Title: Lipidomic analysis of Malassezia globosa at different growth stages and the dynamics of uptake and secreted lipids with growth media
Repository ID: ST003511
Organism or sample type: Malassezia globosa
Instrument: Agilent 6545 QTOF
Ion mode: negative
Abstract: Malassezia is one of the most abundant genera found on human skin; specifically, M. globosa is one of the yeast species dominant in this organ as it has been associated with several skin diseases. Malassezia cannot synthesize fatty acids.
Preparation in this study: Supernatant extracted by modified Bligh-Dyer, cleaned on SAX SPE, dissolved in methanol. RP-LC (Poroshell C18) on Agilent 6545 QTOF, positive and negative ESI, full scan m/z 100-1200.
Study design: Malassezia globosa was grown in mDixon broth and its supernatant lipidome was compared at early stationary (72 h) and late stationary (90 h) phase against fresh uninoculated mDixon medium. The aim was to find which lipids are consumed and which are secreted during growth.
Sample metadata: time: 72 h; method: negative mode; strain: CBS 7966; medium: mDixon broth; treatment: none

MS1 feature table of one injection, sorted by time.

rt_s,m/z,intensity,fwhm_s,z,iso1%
1322,202.002,1.4e3,2,-,-
1322,275.055,1.6e3,2,-,-
1322,246.065,1.1e3,2,-,-
1322,309.175,9.8e2,13,-,-
1322,161.005,9.7e2,10,-,-
1322,200.059,9.0e2,6,-,-
1322,145.048,1.9e3,3,-,-
1322,261.004,1.7e3,8,-,-
1322,1501.158,1.1e3,7,1,96
1322,185.011,1.1e3,4,-,-
1323,527.449,2.0e3,6,-,-
1323,191.000,1.7e3,5,-,-
1323,529.465,1.5e3,4,1,46
1323,313.219,1.4e3,6,-,-
1323,104.021,1.3e3,9,-,-
1323,144.052,1.1e3,10,-,-
1323,1785.178,1.0e3,6,-,-
1323,217.057,9.6e2,4,-,-
1323,165.001,8.8e2,3,-,-
1323,371.264,8.7e2,3,-,-
1323,509.318,1.9e3,6,-,-
1323,413.310,1.8e3,7,-,-
1323,1527.355,1.4e3,4,-,-
1323,399.294,1.1e3,5,-,-
1323,1439.190,9.4e2,4,1,120
1324,260.008,1.4e3,9,-,-
1324,412.312,1.1e3,7,-,-
1324,289.058,1.1e3,4,-,-
1324,201.056,9.9e2,11,-,-
1324,272.985,9.8e2,10,-,-
1324,1499.158,8.8e2,5,1,138
1324,371.067,1.9e3,4,-,-
1324,500.365,1.7e3,5,-,-
1324,133.010,1.7e3,3,-,-
1324,460.332,1.3e3,6,-,-
1324,202.999,1.2e3,8,-,-
1324,607.461,1.2e3,4,-,-
1324,1442.192,1.1e3,5,1,72
1324,419.323,1.0e3,9,-,-
1324,304.051,1.0e3,7,-,-
